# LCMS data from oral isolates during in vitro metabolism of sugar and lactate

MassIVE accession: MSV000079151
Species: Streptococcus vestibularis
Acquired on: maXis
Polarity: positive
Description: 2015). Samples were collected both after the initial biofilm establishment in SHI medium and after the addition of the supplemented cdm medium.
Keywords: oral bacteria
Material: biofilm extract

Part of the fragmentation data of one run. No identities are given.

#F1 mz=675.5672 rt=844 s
m/z | 675.562 | 673.639 | 673.502 | 673.457 | 673.353 | 672.209 | 638.507 | 636.535 | 635.532 | 635.464 | 633.474 | 604.506 | 544.368 | 472.907 | 470.107 | 407.039 | 404.918 | 394.287 | 366.262 | 238.146 | 172.122 | 167.993 | 164.143 | 158.970 | 157.094 | 150.129 | 137.117 | 135.002
rel. int. | 100 | 20 | 29 | 28 | 17 | 16 | 17 | 16 | 17 | 16 | 26 | 17 | 16 | 21 | 22 | 17 | 18 | 31 | 60 | 18 | 17 | 27 | 15 | 17 | 19 | 98 | 17 | 32

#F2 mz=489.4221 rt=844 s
m/z | 487.393 | 455.270 | 449.350 | 446.343 | 445.351 | 441.377 | 288.990 | 285.923 | 285.153 | 284.233 | 282.267 | 261.106 | 242.282 | 233.111 | 217.919 | 216.919 | 208.939 | 200.963 | 199.188 | 191.107 | 177.044 | 172.114 | 167.990 | 158.963 | 150.121 | 135.002 | 117.055 | 97.101
rel. int. | 100 | 56 | 40 | 78 | 58 | 41 | 54 | 44 | 49 | 43 | 44 | 49 | 49 | 58 | 46 | 39 | 43 | 41 | 40 | 50 | 48 | 38 | 54 | 54 | 50 | 42 | 48 | 49

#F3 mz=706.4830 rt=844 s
m/z | 706.493 | 704.906 | 704.684 | 704.614 | 704.483 | 702.615 | 636.211 | 617.566 | 597.440 | 503.411 | 471.303 | 455.295 | 349.233 | 320.861 | 292.186 | 270.974 | 261.193 | 259.116 | 226.951 | 200.201 | 184.072 | 173.072 | 172.116 | 151.129 | 150.127 | 135.108 | 124.082 | 107.967
rel. int. | 21 | 17 | 18 | 21 | 30 | 19 | 23 | 18 | 19 | 17 | 16 | 17 | 18 | 18 | 20 | 48 | 19 | 20 | 50 | 19 | 18 | 17 | 29 | 25 | 100 | 40 | 18 | 18

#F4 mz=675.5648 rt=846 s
m/z | 675.565 | 673.538 | 673.507 | 673.358 | 672.527 | 632.475 | 617.512 | 589.541 | 557.489 | 512.390 | 503.072 | 467.109 | 394.290 | 376.238 | 366.262 | 322.285 | 304.211 | 298.345 | 283.288 | 262.817 | 245.225 | 229.097 | 189.134 | 157.096 | 151.128 | 150.128 | 136.107 | 135.104
rel. int. | 85 | 23 | 20 | 14 | 16 | 14 | 13 | 15 | 14 | 16 | 14 | 14 | 27 | 14 | 27 | 13 | 13 | 13 | 13 | 18 | 14 | 14 | 13 | 13 | 28 | 100 | 14 | 16

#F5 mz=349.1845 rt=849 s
m/z | 349.182 | 347.339 | 347.257 | 347.212 | 347.181 | 334.143 | 329.210 | 320.330 | 311.203 | 309.195 | 282.986 | 271.236 | 265.962 | 261.196 | 238.281 | 233.163 | 164.148 | 129.990
rel. int. | 100 | 13 | 6 | 8 | 10 | 6 | 7 | 7 | 8 | 9 | 8 | 9 | 8 | 6 | 6 | 4 | 9 | 8

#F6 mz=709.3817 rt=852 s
m/z | 707.608 | 707.486 | 707.150 | 706.799 | 706.150 | 690.796 | 667.514 | 667.360 | 644.519 | 643.515 | 642.863 | 607.371 | 550.346 | 516.769 | 472.116 | 466.339 | 440.141 | 371.164 | 285.150 | 264.262 | 240.199 | 191.032 | 158.965 | 150.127 | 148.022 | 136.113 | 135.108 | 106.964
rel. int. | 18 | 18 | 30 | 17 | 22 | 18 | 18 | 18 | 18 | 16 | 16 | 20 | 16 | 17 | 16 | 19 | 16 | 17 | 22 | 18 | 16 | 19 | 17 | 100 | 16 | 26 | 21 | 18

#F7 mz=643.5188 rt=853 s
m/z | 643.512 | 641.591 | 641.534 | 641.523 | 641.412 | 640.510 | 640.400 | 599.470 | 572.885 | 560.501 | 504.854 | 470.366 | 359.220 | 357.227 | 354.275 | 339.194 | 332.969 | 323.194 | 262.897 | 176.008 | 169.202 | 164.143 | 159.118 | 159.083 | 151.133 | 150.127 | 136.108 | 121.013
rel. int. | 32 | 19 | 13 | 10 | 12 | 8 | 9 | 9 | 8 | 9 | 8 | 9 | 25 | 8 | 8 | 16 | 8 | 11 | 8 | 7 | 10 | 8 | 7 | 7 | 24 | 100 | 7 | 9

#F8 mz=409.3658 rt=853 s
m/z | 409.364 | 407.356 | 407.236 | 406.341 | 395.368 | 353.684 | 319.192 | 298.307 | 292.207 | 286.257 | 284.307 | 283.236 | 280.291 | 276.936 | 271.249 | 267.275 | 255.216 | 253.274 | 241.199 | 221.181 | 218.919 | 215.175 | 213.160 | 203.177 | 201.162 | 199.146 | 135.003 | 130.151
rel. int. | 100 | 6 | 5 | 4 | 5 | 4 | 4 | 5 | 4 | 5 | 4 | 4 | 4 | 4 | 5 | 4 | 4 | 4 | 7 | 4 | 4 | 5 | 4 | 5 | 4 | 4 | 5 | 5

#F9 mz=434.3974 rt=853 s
m/z | 434.393 | 432.368 | 432.319 | 431.458 | 417.310 | 395.285 | 391.371 | 390.369 | 377.324 | 368.385 | 346.145 | 321.860 | 319.224 | 319.046 | 294.306 | 281.115 | 280.218 | 238.063 | 228.955 | 221.856 | 217.106 | 177.042 | 173.131 | 169.985 | 167.992 | 166.978 | 158.963 | 150.126
rel. int. | 100 | 26 | 10 | 10 | 11 | 9 | 17 | 24 | 10 | 15 | 12 | 13 | 11 | 9 | 13 | 12 | 11 | 13 | 13 | 9 | 9 | 9 | 11 | 10 | 29 | 10 | 21 | 9

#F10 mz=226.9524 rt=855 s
m/z | 225.141 | 211.113 | 197.109 | 196.099 | 195.086 | 185.199 | 184.207 | 184.093 | 183.088 | 182.101 | 167.145 | 167.073 | 159.963 | 158.960 | 146.968 | 142.164 | 111.114 | 110.099 | 90.974
rel. int. | 92 | 72 | 95 | 78 | 72 | 86 | 71 | 100 | 66 | 77 | 55 | 97 | 58 | 78 | 88 | 72 | 58 | 80 | 74

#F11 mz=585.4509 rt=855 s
m/z | 585.449 | 583.502 | 583.442 | 582.893 | 582.492 | 581.824 | 545.466 | 544.469 | 543.455 | 539.425 | 530.422 | 514.546 | 484.280 | 322.965 | 310.312 | 304.256 | 282.275 | 276.873 | 270.977 | 199.154 | 172.119 | 158.965 | 151.127 | 150.127 | 136.110 | 135.001 | 123.117 | 120.996
rel. int. | 100 | 6 | 6 | 4 | 5 | 4 | 7 | 6 | 6 | 6 | 4 | 4 | 4 | 4 | 10 | 4 | 4 | 4 | 4 | 4 | 4 | 7 | 7 | 10 | 7 | 9 | 4 | 5

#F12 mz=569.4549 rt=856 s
m/z | 569.453 | 567.612 | 567.557 | 567.454 | 566.612 | 566.557 | 566.476 | 529.454 | 529.409 | 528.310 | 527.423 | 430.911 | 406.943 | 362.927 | 359.222 | 338.344 | 328.322 | 324.200 | 311.314 | 310.310 | 300.287 | 294.245 | 283.283 | 282.280 | 226.950 | 158.964 | 150.126 | 136.112
rel. int. | 100 | 11 | 25 | 11 | 15 | 20 | 12 | 12 | 12 | 10 | 17 | 16 | 10 | 17 | 10 | 10 | 14 | 10 | 14 | 60 | 18 | 11 | 27 | 30 | 30 | 11 | 17 | 10

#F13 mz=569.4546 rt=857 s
m/z | 569.453 | 567.566 | 567.473 | 567.423 | 566.192 | 544.433 | 532.463 | 529.442 | 527.425 | 527.350 | 525.411 | 430.912 | 402.219 | 359.158 | 328.315 | 311.311 | 310.311 | 307.112 | 300.287 | 283.281 | 282.277 | 239.967 | 215.172 | 162.018 | 158.963 | 151.130 | 150.127 | 145.099
rel. int. | 100 | 14 | 12 | 11 | 14 | 8 | 8 | 9 | 9 | 8 | 12 | 19 | 8 | 8 | 17 | 20 | 24 | 9 | 11 | 11 | 16 | 11 | 12 | 8 | 14 | 8 | 25 | 8

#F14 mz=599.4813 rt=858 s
m/z | 599.479 | 597.462 | 596.599 | 596.513 | 596.505 | 568.207 | 560.251 | 559.480 | 558.388 | 556.451 | 555.448 | 530.976 | 510.576 | 495.396 | 471.325 | 460.877 | 398.238 | 313.331 | 310.319 | 274.088 | 270.978 | 262.075 | 226.950 | 200.953 | 150.126 | 139.095 | 135.004 | 116.057
rel. int. | 100 | 62 | 11 | 10 | 11 | 10 | 10 | 16 | 9 | 13 | 12 | 10 | 10 | 11 | 9 | 11 | 13 | 11 | 11 | 9 | 16 | 11 | 13 | 17 | 51 | 10 | 9 | 11

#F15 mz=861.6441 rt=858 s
m/z | 861.643 | 859.726 | 858.727 | 822.418 | 718.359 | 660.923 | 652.889 | 652.122 | 625.838 | 590.495 | 588.534 | 494.568 | 388.857 | 361.950 | 355.948 | 315.014 | 299.970 | 295.191 | 284.297 | 268.963 | 266.953 | 247.023 | 217.103 | 210.100 | 201.165 | 197.976 | 164.147 | 150.127
rel. int. | 100 | 8 | 7 | 8 | 8 | 8 | 7 | 7 | 8 | 7 | 11 | 8 | 8 | 7 | 7 | 8 | 8 | 7 | 7 | 7 | 8 | 8 | 11 | 7 | 8 | 10 | 8 | 7

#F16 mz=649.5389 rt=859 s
m/z | 649.535 | 647.616 | 647.461 | 646.568 | 646.530 | 646.436 | 611.447 | 602.417 | 472.916 | 451.346 | 361.233 | 343.228 | 323.259 | 309.999 | 286.270 | 285.220 | 283.294 | 270.984 | 255.935 | 234.901 | 233.203 | 200.950 | 173.113 | 158.960 | 151.131 | 150.128 | 135.000 | 118.063
rel. int. | 100 | 9 | 10 | 12 | 7 | 13 | 12 | 7 | 7 | 6 | 7 | 6 | 10 | 7 | 6 | 7 | 6 | 7 | 10 | 7 | 7 | 8 | 6 | 11 | 18 | 80 | 12 | 7

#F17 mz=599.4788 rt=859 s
m/z | 599.478 | 597.464 | 597.306 | 596.603 | 596.525 | 569.441 | 558.467 | 380.900 | 362.927 | 348.311 | 329.216 | 263.175 | 251.182 | 227.962 | 226.950 | 206.103 | 204.142 | 177.077 | 172.111 | 167.985 | 163.046 | 151.130 | 150.969 | 150.177 | 150.128 | 136.111 | 135.004 | 132.984
rel. int. | 100 | 56 | 26 | 21 | 15 | 11 | 12 | 12 | 18 | 11 | 12 | 11 | 11 | 16 | 26 | 11 | 12 | 15 | 13 | 15 | 12 | 13 | 12 | 12 | 95 | 14 | 12 | 11

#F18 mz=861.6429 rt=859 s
m/z | 861.638 | 860.138 | 859.848 | 859.674 | 859.620 | 858.931 | 794.550 | 764.469 | 678.900 | 595.467 | 593.385 | 589.535 | 510.387 | 469.917 | 466.537 | 422.861 | 414.274 | 396.960 | 392.941 | 377.969 | 301.212 | 265.968 | 242.112 | 227.956 | 226.214 | 186.124 | 150.130 | 136.858
rel. int. | 100 | 6 | 6 | 6 | 11 | 5 | 6 | 7 | 6 | 5 | 6 | 7 | 6 | 6 | 5 | 6 | 7 | 8 | 5 | 5 | 5 | 6 | 6 | 6 | 6 | 8 | 5 | 6

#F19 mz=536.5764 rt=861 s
m/z | 534.553 | 534.499 | 534.409 | 533.566 | 533.487 | 532.546 | 499.227 | 498.382 | 497.364 | 496.367 | 496.185 | 493.346 | 478.337 | 408.144 | 367.389 | 350.308 | 327.175 | 286.304 | 285.338 | 284.298 | 270.028 | 249.274 | 229.103 | 226.955 | 165.137 | 150.127 | 136.110 | 129.992
rel. int. | 48 | 100 | 43 | 37 | 71 | 42 | 43 | 40 | 42 | 42 | 38 | 58 | 41 | 37 | 47 | 37 | 42 | 45 | 42 | 36 | 49 | 53 | 43 | 52 | 39 | 94 | 38 | 36

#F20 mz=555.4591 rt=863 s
m/z | 555.460 | 553.549 | 553.447 | 552.628 | 552.549 | 535.412 | 533.433 | 517.441 | 516.182 | 515.428 | 513.406 | 509.444 | 418.925 | 354.891 | 336.944 | 311.298 | 294.949 | 271.210 | 244.982 | 217.118 | 210.132 | 177.166 | 172.114 | 171.084 | 150.128 | 147.089 | 135.007 | 118.071
rel. int. | 100 | 11 | 10 | 11 | 6 | 7 | 7 | 9 | 6 | 9 | 10 | 6 | 6 | 6 | 7 | 6 | 7 | 6 | 7 | 6 | 6 | 6 | 6 | 8 | 15 | 6 | 7 | 6

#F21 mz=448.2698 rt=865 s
m/z | 448.266 | 446.372 | 446.322 | 445.337 | 445.140 | 431.987 | 407.248 | 405.010 | 401.330 | 397.376 | 383.066 | 367.233 | 322.268 | 320.943 | 245.942 | 226.955 | 212.135 | 205.087 | 204.088 | 189.164 | 169.985 | 167.994 | 166.988 | 151.133 | 150.124 | 138.008 | 135.014 | 107.961
rel. int. | 100 | 25 | 15 | 17 | 7 | 9 | 7 | 8 | 8 | 7 | 9 | 8 | 9 | 8 | 8 | 23 | 10 | 8 | 11 | 9 | 9 | 52 | 9 | 9 | 8 | 8 | 10 | 9

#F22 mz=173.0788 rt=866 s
m/z | 173.079 | 160.096 | 159.093 | 158.093 | 156.083 | 148.975 | 135.106 | 130.965
rel. int. | 100 | 9 | 5 | 7 | 10 | 8 | 8 | 8

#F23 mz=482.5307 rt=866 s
m/z | 482.528 | 480.549 | 480.453 | 480.370 | 467.405 | 464.519 | 457.894 | 445.349 | 445.232 | 441.121 | 440.329 | 439.389 | 439.130 | 354.238 | 352.319 | 343.160 | 326.184 | 319.999 | 315.335 | 284.300 | 270.299 | 258.271 | 254.283 | 216.913 | 206.901 | 200.178 | 137.135 | 95.085
rel. int. | 100 | 69 | 48 | 12 | 11 | 9 | 9 | 10 | 8 | 15 | 12 | 12 | 8 | 9 | 9 | 10 | 10 | 11 | 12 | 11 | 11 | 9 | 16 | 11 | 11 | 10 | 10 | 10

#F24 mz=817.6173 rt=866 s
m/z | 817.615 | 815.702 | 815.640 | 814.664 | 776.417 | 770.843 | 751.811 | 748.497 | 746.886 | 682.982 | 579.453 | 542.934 | 477.106 | 432.926 | 379.910 | 287.217 | 286.893 | 275.114 | 270.985 | 239.958 | 226.949 | 216.921 | 184.076 | 172.116 | 150.128 | 135.006 | 134.097 | 129.992
rel. int. | 100 | 23 | 12 | 12 | 16 | 11 | 12 | 12 | 11 | 11 | 11 | 12 | 11 | 13 | 11 | 11 | 11 | 14 | 12 | 11 | 35 | 11 | 19 | 13 | 12 | 21 | 10 | 14

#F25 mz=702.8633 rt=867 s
m/z | 700.676 | 699.564 | 657.229 | 633.494 | 566.881 | 563.545 | 530.871 | 500.339 | 498.902 | 431.065 | 430.914 | 422.280 | 362.929 | 351.304 | 342.858 | 321.011 | 294.866 | 270.980 | 254.063 | 252.872 | 226.953 | 216.927 | 212.243 | 158.964 | 151.135 | 150.127 | 150.095 | 135.104
rel. int. | 10 | 10 | 10 | 15 | 17 | 16 | 9 | 15 | 12 | 12 | 23 | 9 | 10 | 10 | 11 | 10 | 10 | 11 | 10 | 10 | 25 | 11 | 9 | 13 | 10 | 100 | 10 | 9

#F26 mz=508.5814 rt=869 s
m/z | 508.580 | 506.560 | 506.461 | 506.357 | 505.456 | 504.738 | 491.564 | 469.343 | 465.360 | 324.372 | 301.292 | 300.282 | 285.332 | 284.290 | 282.279 | 272.258 | 257.313 | 256.265 | 254.279 | 254.246 | 242.850 | 226.954 | 226.213 | 212.105 | 193.957 | 193.098 | 135.007 | 132.998
rel. int. | 100 | 3 | 7 | 3 | 3 | 3 | 4 | 5 | 3 | 4 | 4 | 7 | 3 | 3 | 14 | 3 | 3 | 3 | 3 | 16 | 3 | 3 | 3 | 3 | 3 | 4 | 3 | 4

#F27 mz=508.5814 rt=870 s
m/z | 508.581 | 506.469 | 505.521 | 492.195 | 471.355 | 471.187 | 469.339 | 467.325 | 447.368 | 409.859 | 339.263 | 310.313 | 301.293 | 300.285 | 284.327 | 282.279 | 272.258 | 270.313 | 268.265 | 256.298 | 255.258 | 254.251 | 244.235 | 238.250 | 217.109 | 150.127 | 132.984 | 116.049
rel. int. | 100 | 14 | 3 | 4 | 3 | 2 | 3 | 4 | 3 | 3 | 3 | 3 | 3 | 8 | 3 | 5 | 8 | 5 | 2 | 3 | 4 | 8 | 2 | 3 | 3 | 3 | 3 | 2

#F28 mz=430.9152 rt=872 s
m/z | 429.319 | 429.229 | 428.434 | 428.298 | 365.139 | 362.931 | 311.292 | 294.947 | 256.254 | 243.940 | 227.078 | 226.952 | 167.993 | 163.153 | 158.963 | 155.090 | 150.124 | 150.100 | 148.881 | 146.978 | 137.110 | 133.085 | 122.093
rel. int. | 8 | 6 | 5 | 6 | 8 | 9 | 6 | 10 | 5 | 6 | 4 | 100 | 8 | 9 | 34 | 8 | 3 | 5 | 5 | 7 | 7 | 7 | 7

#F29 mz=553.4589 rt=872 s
m/z | 553.458 | 551.631 | 551.457 | 550.628 | 550.540 | 550.457 | 550.407 | 550.236 | 534.552 | 504.377 | 495.584 | 492.576 | 430.946 | 430.909 | 420.879 | 404.899 | 362.925 | 311.294 | 298.342 | 278.283 | 272.168 | 254.243 | 243.937 | 226.953 | 217.077 | 158.966 | 150.132 | 116.054
rel. int. | 100 | 63 | 10 | 58 | 10 | 9 | 10 | 9 | 11 | 10 | 13 | 9 | 9 | 9 | 15 | 10 | 11 | 9 | 17 | 10 | 10 | 12 | 11 | 26 | 9 | 17 | 18 | 9
